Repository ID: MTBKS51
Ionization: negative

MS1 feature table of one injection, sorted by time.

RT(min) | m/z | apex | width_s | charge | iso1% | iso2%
10.32 | 114.937 | 1.3e1 | 5 | - | - | -
10.32 | 176.831 | 1.0e1 | 3 | - | - | -
10.32 | 241.792 | 4.1e0 | 3 | - | - | -
10.33 | 102.947 | 1.9e1 | 8 | - | - | -
10.33 | 207.833 | 8.9e0 | 10 | - | - | -
10.33 | 197.902 | 3.0e0 | 3 | - | - | -
10.34 | 100.934 | 1.4e1 | 4 | - | - | -
10.34 | 103.920 | 8.1e0 | 8 | - | - | -
10.35 | 675.352 | 6.1e0 | 3 | - | - | -
10.36 | 125.873 | 4.5e1 | 11 | - | - | -
10.36 | 138.867 | 8.3e0 | 4 | - | - | -
10.37 | 164.840 | 1.7e1 | 7 | - | - | -
10.37 | 241.804 | 6.1e0 | 5 | - | - | -
10.37 | 153.859 | 6.1e0 | 5 | - | - | -
10.38 | 172.830 | 3.9e1 | 21 | - | - | -
10.38 | 178.975 | 7.1e0 | 4 | - | - | -
10.38 | 168.838 | 2.8e1 | 3 | - | - | -
10.38 | 218.856 | 7.1e0 | 3 | - | - | -
10.38 | 178.863 | 6.1e0 | 3 | - | - | -
10.40 | 136.871 | 1.4e1 | 3 | - | - | -
10.40 | 158.846 | 6.1e0 | 4 | - | - | -
10.41 | 405.271 | 9.1e0 | 6 | - | - | -
10.41 | 201.799 | 8.7e0 | 4 | - | - | -
10.42 | 141.870 | 1.2e1 | 5 | - | - | -
10.42 | 173.831 | 6.5e0 | 4 | - | - | -
10.43 | 153.871 | 7.6e0 | 9 | - | - | -
10.43 | 418.975 | 1.0e1 | 4 | - | - | -
10.43 | 178.849 | 9.1e0 | 4 | - | - | -
10.43 | 155.871 | 6.1e0 | 3 | - | - | -
10.44 | 118.926 | 1.1e1 | 3 | - | - | -
10.44 | 138.867 | 6.1e0 | 2 | - | - | -
10.44 | 223.833 | 4.3e0 | 3 | - | - | -
10.44 | 208.838 | 4.1e0 | 3 | - | - | -
10.46 | 123.904 | 5.1e0 | 5 | - | - | -
10.47 | 199.803 | 3.9e1 | 17 | - | - | -
10.48 | 103.916 | 1.1e1 | 5 | - | - | -
10.48 | 101.939 | 7.5e0 | 4 | - | - | -
10.48 | 128.877 | 4.1e0 | 4 | - | - | -
10.49 | 136.866 | 1.2e1 | 5 | - | - | -
10.49 | 169.892 | 5.8e0 | 3 | - | - | -
10.49 | 207.823 | 5.1e0 | 3 | - | - | -
10.50 | 162.841 | 5.1e1 | 5 | - | - | -
10.50 | 137.010 | 3.4e1 | 4 | - | - | -
10.51 | 138.870 | 9.1e0 | 5 | - | - | -
10.51 | 122.894 | 8.1e0 | 2 | - | - | -
10.52 | 206.823 | 1.2e1 | 2 | - | - | -
10.52 | 188.839 | 6.1e0 | 5 | - | - | -
10.53 | 183.012 | 1.3e1 | 5 | - | - | -
10.53 | 180.869 | 7.1e0 | 4 | - | - | -
10.54 | 115.919 | 4.0e1 | 54 | - | - | -
10.54 | 100.930 | 2.1e1 | 5 | - | - | -
10.54 | 164.833 | 2.0e1 | 9 | - | - | -
10.54 | 118.931 | 8.1e0 | 4 | - | - | -
10.54 | 143.860 | 6.7e0 | 6 | - | - | -
10.54 | 817.476 | 3.0e0 | 4 | - | - | -
10.54 | 270.859 | 3.0e0 | 4 | - | - | -
10.56 | 157.861 | 7.1e0 | 5 | - | - | -
10.56 | 721.375 | 4.1e0 | 4 | - | - | -
10.59 | 137.007 | 3.4e1 | 15 | - | - | -
10.59 | 102.945 | 2.1e1 | 4 | - | - | -
10.59 | 418.971 | 1.5e1 | 4 | - | - | -
10.60 | 168.836 | 3.5e1 | 12 | - | - | -
10.60 | 159.867 | 1.3e1 | 10 | - | - | -
10.60 | 405.266 | 1.0e1 | 4 | - | - | -
10.60 | 153.871 | 7.1e0 | 4 | - | - | -
10.60 | 206.832 | 5.8e0 | 6 | - | - | -
10.60 | 145.928 | 8.1e0 | 6 | - | - | -
10.60 | 134.986 | 6.1e0 | 6 | - | - | -
10.61 | 125.873 | 3.9e1 | 10 | - | - | -
10.61 | 241.790 | 5.1e0 | 4 | - | - | -
10.62 | 125.870 | 3.3e1 | 4 | - | - | -
10.63 | 102.950 | 1.5e1 | 11 | - | - | -
10.63 | 314.720 | 9.1e0 | 5 | - | - | -
10.63 | 138.865 | 7.1e0 | 5 | - | - | -
10.65 | 160.838 | 5.3e1 | 3 | - | - | -
10.65 | 112.984 | 6.5e0 | 4 | - | - | -
10.66 | 159.868 | 1.2e1 | 3 | - | - | -
10.67 | 172.833 | 4.3e1 | 6 | - | - | -
10.67 | 145.931 | 9.1e0 | 6 | - | - | -
10.67 | 201.808 | 8.1e0 | 5 | - | - | -
10.68 | 180.862 | 9.1e0 | 3 | - | - | -
10.69 | 177.843 | 1.3e1 | 7 | - | - | -
10.69 | 206.966 | 1.1e1 | 5 | - | - | -
10.69 | 143.859 | 8.3e0 | 4 | - | - | -
10.69 | 189.857 | 3.0e0 | 4 | - | - | -
10.70 | 103.918 | 9.1e0 | 6 | - | - | -
10.70 | 153.868 | 8.1e0 | 10 | - | - | -
10.70 | 122.889 | 6.1e0 | 4 | - | - | -
10.72 | 199.805 | 4.3e1 | 6 | - | - | -
10.72 | 129.864 | 6.0e0 | 8 | - | - | -
10.72 | 124.893 | 4.1e0 | 6 | - | - | -
10.74 | 326.750 | 4.1e0 | 5 | - | - | -
10.75 | 162.839 | 5.1e1 | 19 | - | - | -
10.75 | 100.930 | 1.9e1 | 5 | - | - | -
10.75 | 405.265 | 9.1e0 | 5 | - | - | -
10.76 | 164.835 | 1.5e1 | 5 | - | - | -
10.76 | 173.875 | 7.1e0 | 5 | - | - | -
10.78 | 162.980 | 8.1e0 | 5 | - | - | -
10.79 | 368.961 | 5.1e0 | 5 | - | - | -
10.80 | 405.276 | 1.3e1 | 3 | - | - | -
10.80 | 163.842 | 9.1e0 | 6 | - | - | -
10.80 | 180.866 | 7.1e0 | 5 | - | - | -
10.80 | 173.829 | 7.1e0 | 4 | - | - | -
10.81 | 123.903 | 4.1e0 | 4 | - | - | -
10.81 | 176.831 | 1.1e1 | 3 | - | - | -
10.81 | 126.878 | 4.1e0 | 3 | - | - | -
10.82 | 168.835 | 3.3e1 | 4 | - | - | -
10.82 | 101.937 | 6.2e0 | 4 | - | - | -
10.82 | 320.719 | 5.1e0 | 5 | - | - | -
10.83 | 174.829 | 2.9e1 | 25 | - | - | -
10.84 | 117.931 | 1.5e1 | 4 | - | - | -
10.84 | 183.014 | 1.2e1 | 7 | - | - | -
10.85 | 136.895 | 1.5e1 | 5 | - | - | -
10.85 | 180.857 | 1.4e1 | 4 | - | - | -
10.85 | 314.734 | 1.0e1 | 4 | - | - | -
10.87 | 405.266 | 1.2e1 | 11 | - | - | -
10.87 | 199.804 | 3.7e1 | 14 | - | - | -
10.87 | 265.143 | 1.3e1 | 4 | - | - | -
10.87 | 135.896 | 7.1e0 | 4 | - | - | -
10.88 | 103.919 | 6.4e0 | 5 | - | - | -
10.89 | 170.836 | 4.8e1 | 5 | - | - | -
10.89 | 122.892 | 6.1e0 | 7 | - | - | -
10.89 | 182.858 | 6.1e0 | 4 | - | - | -
10.90 | 102.944 | 1.2e1 | 5 | - | - | -
10.90 | 379.212 | 1.0e1 | 4 | - | - | -
10.91 | 206.963 | 6.1e0 | 6 | - | - | -
10.93 | 160.843 | 4.9e1 | 3 | - | - | -
10.93 | 161.864 | 1.7e1 | 4 | - | - | -
10.93 | 187.968 | 5.1e0 | 5 | - | - | -
10.93 | 118.900 | 4.7e0 | 3 | - | - | -
10.94 | 125.872 | 3.8e1 | 15 | - | - | -
10.94 | 127.871 | 2.8e1 | 22 | - | - | -
10.94 | 141.868 | 2.1e1 | 15 | - | - | -
10.94 | 129.866 | 6.8e0 | 4 | - | - | -
10.95 | 172.832 | 4.5e1 | 8 | - | - | -
10.95 | 157.858 | 1.3e1 | 3 | - | - | -
10.95 | 126.884 | 8.1e0 | 4 | - | - | -
10.96 | 164.834 | 2.2e1 | 7 | - | - | -
10.96 | 155.866 | 4.1e0 | 5 | - | - | -
10.96 | 197.865 | 3.0e0 | 4 | - | - | -
10.98 | 122.896 | 5.1e0 | 8 | - | - | -
10.98 | 134.895 | 2.1e1 | 3 | - | - | -
10.98 | 187.976 | 6.1e0 | 3 | - | - | -
10.98 | 112.984 | 5.1e0 | 3 | - | - | -
11.00 | 102.942 | 1.4e1 | 3 | - | - | -
11.00 | 183.007 | 1.3e1 | 4 | - | - | -
11.01 | 146.934 | 1.1e1 | 4 | - | - | -
11.01 | 134.982 | 7.1e0 | 3 | - | - | -
11.02 | 206.975 | 1.1e1 | 3 | - | - | -
11.03 | 100.929 | 2.0e1 | 12 | - | - | -
11.04 | 127.868 | 2.6e1 | 4 | - | - | -
11.05 | 178.981 | 7.1e0 | 5 | - | - | -
11.06 | 265.150 | 1.7e1 | 6 | - | - | -
11.06 | 102.951 | 1.4e1 | 3 | - | - | -
11.07 | 118.992 | 8.1e0 | 4 | - | - | -
11.07 | 193.818 | 6.1e0 | 4 | - | - | -
11.08 | 103.917 | 1.1e1 | 5 | - | - | -
11.09 | 114.930 | 8.1e0 | 7 | - | - | -
11.09 | 178.976 | 7.1e0 | 6 | - | - | -
11.11 | 102.947 | 1.8e1 | 5 | - | - | -
11.11 | 165.845 | 7.1e0 | 3 | - | - | -
11.12 | 134.890 | 2.8e1 | 7 | - | - | -
11.12 | 312.729 | 3.4e0 | 5 | - | - | -
11.13 | 161.860 | 1.9e1 | 8 | - | - | -
11.13 | 199.847 | 1.0e1 | 6 | - | - | -
11.14 | 127.870 | 2.4e1 | 6 | - | - | -
11.14 | 136.878 | 2.1e1 | 4 | - | - | -
11.14 | 145.934 | 7.7e0 | 11 | - | - | -
11.14 | 125.873 | 3.6e1 | 32 | - | - | -
11.14 | 176.829 | 1.1e1 | 4 | - | - | -
11.14 | 379.217 | 5.2e0 | 5 | - | - | -
11.14 | 157.856 | 4.1e0 | 3 | - | - | -
11.15 | 174.827 | 2.3e1 | 11 | - | - | -
11.16 | 179.842 | 1.0e1 | 4 | - | - | -
11.16 | 143.867 | 8.1e0 | 3 | - | - | -
11.17 | 100.932 | 1.9e1 | 3 | - | - | -
11.17 | 163.866 | 1.3e1 | 2 | - | - | -
11.17 | 316.733 | 9.5e0 | 4 | - | - | -
11.18 | 174.831 | 2.4e1 | 4 | - | - | -
11.18 | 158.842 | 5.1e0 | 4 | - | - | -
11.19 | 256.096 | 4.1e0 | 6 | - | - | -
11.20 | 164.834 | 1.7e1 | 3 | - | - | -
11.20 | 151.881 | 6.1e0 | 4 | - | - | -
11.21 | 170.830 | 5.0e1 | 7 | - | - | -
11.22 | 141.868 | 2.0e1 | 9 | - | - | -
11.23 | 190.820 | 3.9e0 | 4 | - | - | -
11.24 | 100.934 | 1.9e1 | 6 | - | - | -
11.24 | 134.987 | 1.0e1 | 9 | - | - | -
11.24 | 129.866 | 8.1e0 | 5 | - | - | -
11.25 | 183.010 | 1.1e1 | 9 | - | - | -
11.25 | 159.864 | 1.0e1 | 5 | - | - | -
11.25 | 146.932 | 9.1e0 | 5 | - | - | -
11.25 | 207.834 | 8.1e0 | 4 | - | - | -
11.25 | 199.805 | 4.9e1 | 10 | - | - | -
11.25 | 112.986 | 6.1e0 | 3 | - | - | -
11.26 | 122.898 | 5.1e0 | 5 | - | - | -
11.27 | 164.838 | 1.9e1 | 4 | - | - | -
11.27 | 172.875 | 4.6e0 | 3 | - | - | -
11.28 | 295.736 | 5.1e0 | 3 | - | - | -
11.29 | 117.928 | 1.9e1 | 4 | - | - | -
11.29 | 118.923 | 9.1e0 | 3 | - | - | -
11.29 | 178.851 | 7.1e0 | 3 | - | - | -
11.30 | 155.866 | 5.1e0 | 6 | - | - | -
11.31 | 174.831 | 2.1e1 | 5 | - | - | -
11.31 | 161.867 | 1.9e1 | 4 | - | - | -
11.31 | 158.850 | 7.1e0 | 3 | - | - | -
11.31 | 113.926 | 4.1e0 | 6 | - | - | -
11.31 | 157.866 | 1.0e1 | 7 | - | - | -
11.32 | 127.872 | 2.6e1 | 12 | - | - | -
11.32 | 176.830 | 9.6e0 | 4 | - | - | -
11.32 | 146.935 | 8.1e0 | 4 | - | - | -
11.32 | 118.996 | 5.1e0 | 6 | - | - | -
11.33 | 100.929 | 1.8e1 | 8 | - | - | -
11.34 | 162.839 | 5.6e1 | 49 | - | - | -
11.36 | 183.017 | 1.1e1 | 5 | - | - | -
11.36 | 112.988 | 4.1e0 | 5 | - | - | -
11.37 | 168.835 | 3.9e1 | 39 | - | - | -
11.37 | 141.863 | 1.4e1 | 4 | - | - | -
11.38 | 122.892 | 1.1e1 | 4 | - | - | -
11.38 | 314.722 | 9.1e0 | 6 | - | - | -
11.38 | 182.858 | 7.1e0 | 5 | - | - | -
11.39 | 199.802 | 3.9e1 | 6 | - | - | -
11.39 | 153.874 | 7.1e0 | 6 | - | - | -
11.39 | 138.870 | 7.1e0 | 3 | - | - | -
11.39 | 118.988 | 6.1e0 | 5 | - | - | -
11.40 | 159.868 | 1.2e1 | 6 | - | - | -
11.40 | 162.984 | 1.1e1 | 3 | - | - | -
11.40 | 179.843 | 6.1e0 | 7 | - | - | -
11.40 | 295.723 | 3.0e0 | 4 | - | - | -
11.41 | 102.949 | 1.2e1 | 4 | - | - | -
11.42 | 193.812 | 5.1e0 | 3 | - | - | -
11.44 | 157.855 | 7.1e0 | 4 | - | - | -
11.44 | 171.837 | 6.1e0 | 7 | - | - | -
11.45 | 100.932 | 2.5e1 | 9 | - | - | -
11.45 | 103.917 | 9.1e0 | 7 | - | - | -
11.45 | 266.144 | 8.1e0 | 4 | - | - | -
11.45 | 135.897 | 6.1e0 | 4 | - | - | -
11.45 | 188.847 | 5.7e0 | 2 | - | - | -
11.46 | 485.282 | 1.3e1 | 7 | - | - | -
11.48 | 126.977 | 3.0e0 | 3 | - | - | -
11.49 | 162.837 | 5.5e1 | 6 | - | - | -
11.49 | 127.870 | 2.6e1 | 21 | - | - | -
11.49 | 183.014 | 1.0e1 | 4 | - | - | -
11.50 | 199.805 | 5.3e1 | 28 | - | - | -
11.50 | 137.008 | 4.1e1 | 25 | - | - | -
11.51 | 112.979 | 6.1e0 | 7 | - | - | -
11.52 | 297.150 | 2.9e1 | 6 | - | - | -
11.52 | 174.829 | 2.5e1 | 10 | - | - | -
11.53 | 164.833 | 2.4e1 | 13 | - | - | -
11.53 | 207.832 | 9.1e0 | 6 | - | - | -
11.54 | 186.845 | 6.1e0 | 4 | - | - | -
11.55 | 138.868 | 1.3e1 | 3 | - | - | -
11.57 | 277.136 | 8.1e0 | 4 | - | - | -
11.57 | 178.973 | 7.1e0 | 6 | - | - | -
11.58 | 114.941 | 8.5e0 | 4 | - | - | -
11.58 | 120.903 | 7.5e0 | 3 | - | - | -
11.58 | 161.857 | 1.6e1 | 3 | - | - | -
11.58 | 182.866 | 7.4e0 | 5 | - | - | -
11.59 | 153.869 | 1.1e1 | 5 | - | - | -
11.60 | 168.834 | 4.4e1 | 5 | - | - | -
11.60 | 118.990 | 8.9e0 | 4 | - | - | -
11.61 | 118.929 | 7.6e0 | 7 | - | - | -
11.63 | 134.988 | 9.3e0 | 5 | - | - | -
11.63 | 178.865 | 6.1e0 | 5 | - | - | -
11.64 | 405.272 | 1.2e1 | 4 | - | - | -
11.64 | 205.840 | 8.5e0 | 3 | - | - | -
11.64 | 141.865 | 1.3e1 | 7 | - | - | -
11.65 | 297.157 | 2.7e1 | 7 | - | - | -
11.66 | 100.931 | 2.8e1 | 6 | - | - | -
11.66 | 112.986 | 7.1e0 | 5 | - | - | -
11.66 | 267.134 | 6.1e0 | 4 | - | - | -
11.67 | 162.981 | 8.1e0 | 5 | - | - | -
11.67 | 159.861 | 7.1e0 | 5 | - | - | -
11.68 | 102.947 | 1.6e1 | 6 | - | - | -
11.68 | 163.859 | 1.2e1 | 3 | - | - | -
11.68 | 146.946 | 4.1e0 | 3 | - | - | -
11.69 | 138.871 | 1.0e1 | 6 | - | - | -
11.69 | 297.148 | 3.2e1 | 7 | - | - | -
11.69 | 151.878 | 5.1e0 | 5 | - | - | -
11.70 | 143.861 | 1.1e1 | 3 | - | - | -
11.71 | 485.282 | 2.2e1 | 7 | - | - | -
11.71 | 118.992 | 1.1e1 | 4 | - | - | -
11.71 | 277.146 | 9.1e0 | 5 | - | - | -
11.71 | 145.930 | 8.1e0 | 5 | - | - | -
11.73 | 127.870 | 2.4e1 | 24 | - | - | -
11.73 | 118.934 | 5.9e0 | 5 | - | - | -
11.74 | 103.921 | 6.1e0 | 5 | - | - | -
11.75 | 125.875 | 3.3e1 | 12 | - | - | -
11.75 | 314.737 | 1.1e1 | 5 | - | - | -
11.75 | 162.986 | 9.1e0 | 4 | - | - | -
11.75 | 311.159 | 4.8e0 | 5 | - | - | -
11.75 | 183.018 | 1.1e1 | 3 | - | - | -
11.76 | 114.936 | 1.2e1 | 4 | - | - | -
11.76 | 155.871 | 4.1e0 | 4 | - | - | -
11.77 | 265.148 | 5.4e1 | 6 | - | - | -
11.77 | 168.836 | 4.6e1 | 22 | - | - | -
11.78 | 137.009 | 3.2e1 | 16 | - | - | -
11.78 | 122.898 | 9.1e0 | 4 | - | - | -
11.79 | 229.009 | 5.1e0 | 4 | - | - | -
11.80 | 316.731 | 1.1e1 | 7 | - | - | -
11.80 | 136.871 | 1.4e1 | 5 | - | - | -
11.80 | 143.863 | 9.4e0 | 6 | - | - | -
11.80 | 134.983 | 8.3e0 | 3 | - | - | -
11.83 | 135.901 | 8.1e0 | 7 | - | - | -
11.83 | 188.842 | 6.6e0 | 6 | - | - | -
11.85 | 265.145 | 4.1e1 | 3 | - | - | -
11.85 | 182.860 | 9.5e0 | 5 | - | - | -
11.85 | 112.976 | 6.1e0 | 5 | - | - | -
11.86 | 162.840 | 4.8e1 | 8 | - | - | -
11.87 | 201.802 | 1.0e1 | 4 | - | - | -
11.87 | 199.857 | 6.7e0 | 4 | - | - | -
11.87 | 129.867 | 6.1e0 | 7 | - | - | -
11.88 | 206.968 | 1.1e1 | 5 | - | - | -
11.89 | 143.984 | 5.1e0 | 4 | - | - | -
11.91 | 100.929 | 2.0e1 | 7 | - | - | -
11.91 | 141.866 | 1.9e1 | 2 | - | - | -
11.91 | 151.873 | 8.2e0 | 3 | - | - | -
11.91 | 135.896 | 7.1e0 | 4 | - | - | -
11.91 | 241.802 | 5.1e0 | 4 | - | - | -
11.91 | 101.935 | 8.1e0 | 10 | - | - | -
11.91 | 206.822 | 5.1e0 | 4 | - | - | -
11.91 | 140.857 | 3.0e0 | 3 | - | - | -
11.92 | 160.843 | 5.3e1 | 9 | - | - | -
11.92 | 339.201 | 6.1e0 | 4 | - | - | -
11.93 | 134.986 | 9.1e0 | 5 | - | - | -
11.94 | 134.890 | 3.2e1 | 12 | - | - | -
11.94 | 263.171 | 5.1e0 | 5 | - | - | -
11.95 | 125.925 | 6.1e0 | 4 | - | - | -
11.95 | 146.937 | 5.2e0 | 6 | - | - | -
11.96 | 171.844 | 9.1e0 | 4 | - | - | -
11.96 | 178.979 | 6.1e0 | 4 | - | - | -
11.98 | 118.922 | 1.0e1 | 4 | - | - | -
11.98 | 486.270 | 8.1e0 | 4 | - | - | -
12.00 | 125.872 | 3.0e1 | 14 | - | - | -
12.00 | 102.945 | 1.3e1 | 4 | - | - | -
12.00 | 163.871 | 5.8e0 | 5 | - | - | -
12.00 | 151.874 | 4.1e0 | 3 | - | - | -
12.01 | 168.839 | 4.1e1 | 3 | - | - | -
12.01 | 117.928 | 2.0e1 | 14 | - | - | -
12.02 | 199.802 | 4.0e1 | 18 | - | - | -
12.02 | 102.949 | 1.0e1 | 4 | - | - | -
12.02 | 153.870 | 8.1e0 | 13 | - | - | -
12.03 | 153.875 | 1.2e1 | 3 | - | - | -
12.04 | 118.991 | 9.9e0 | 13 | - | - | -
12.04 | 103.928 | 5.1e0 | 5 | - | - | -
12.05 | 134.893 | 2.9e1 | 4 | - | - | -
12.05 | 178.860 | 8.1e0 | 7 | - | - | -
12.06 | 112.982 | 8.1e0 | 3 | - | - | -
12.07 | 162.982 | 8.8e0 | 3 | - | - | -
12.07 | 178.977 | 6.8e0 | 3 | - | - | -
12.07 | 324.764 | 4.1e0 | 4 | - | - | -
12.08 | 297.152 | 1.4e1 | 4 | - | - | -
12.09 | 138.872 | 1.5e1 | 4 | - | - | -
12.09 | 134.983 | 7.6e0 | 7 | - | - | -
12.09 | 151.874 | 7.1e0 | 5 | - | - | -
12.10 | 117.924 | 2.1e1 | 3 | - | - | -
12.11 | 485.283 | 1.8e1 | 3 | - | - | -
12.12 | 137.008 | 3.7e1 | 17 | - | - | -
12.12 | 134.889 | 3.5e1 | 8 | - | - | -
12.12 | 100.931 | 2.7e1 | 19 | - | - | -
12.13 | 324.759 | 9.1e0 | 4 | - | - | -
12.15 | 485.276 | 2.9e1 | 3 | - | - | -
12.15 | 201.803 | 1.0e1 | 4 | - | - | -
12.16 | 161.850 | 1.2e1 | 3 | - | - | -
12.16 | 314.729 | 9.8e0 | 4 | - | - | -
12.17 | 199.806 | 4.4e1 | 6 | - | - | -
12.17 | 265.151 | 1.0e1 | 4 | - | - | -
12.17 | 180.860 | 1.0e1 | 7 | - | - | -
12.18 | 206.969 | 9.8e0 | 4 | - | - | -
12.20 | 174.829 | 3.4e1 | 33 | - | - | -
12.20 | 112.988 | 9.1e0 | 2 | - | - | -
12.21 | 193.819 | 4.1e0 | 9 | - | - | -
12.23 | 117.926 | 2.0e1 | 13 | - | - | -
12.23 | 123.903 | 4.1e0 | 5 | - | - | -
12.24 | 172.829 | 5.1e1 | 6 | - | - | -
12.24 | 314.728 | 1.1e1 | 4 | - | - | -
12.24 | 153.871 | 1.0e1 | 5 | - | - | -
12.24 | 265.145 | 8.1e0 | 4 | - | - | -
12.26 | 160.842 | 4.9e1 | 37 | - | - | -
12.26 | 297.240 | 6.1e0 | 6 | - | - | -
12.26 | 517.102 | 5.1e0 | 5 | - | - | -
12.27 | 122.897 | 6.1e0 | 4 | - | - | -
12.28 | 518.976 | 6.1e0 | 7 | - | - | -
12.29 | 174.830 | 2.7e1 | 4 | - | - | -
12.29 | 134.990 | 7.2e0 | 6 | - | - | -
12.29 | 125.871 | 3.4e1 | 15 | - | - | -
12.30 | 164.837 | 1.6e1 | 4 | - | - | -
12.32 | 486.292 | 1.3e1 | 5 | - | - | -
12.32 | 229.020 | 4.1e0 | 5 | - | - | -
12.34 | 160.843 | 4.8e1 | 7 | - | - | -
12.34 | 114.936 | 1.2e1 | 9 | - | - | -
12.34 | 151.877 | 6.9e0 | 5 | - | - | -
12.34 | 140.871 | 5.1e0 | 4 | - | - | -
12.35 | 179.842 | 9.1e0 | 4 | - | - | -
12.35 | 163.862 | 8.1e0 | 4 | - | - | -
12.35 | 138.872 | 1.6e1 | 6 | - | - | -
12.35 | 118.991 | 8.1e0 | 5 | - | - | -
12.36 | 162.839 | 4.5e1 | 18 | - | - | -
12.36 | 249.146 | 1.0e1 | 5 | - | - | -
12.38 | 122.894 | 9.1e0 | 3 | - | - | -
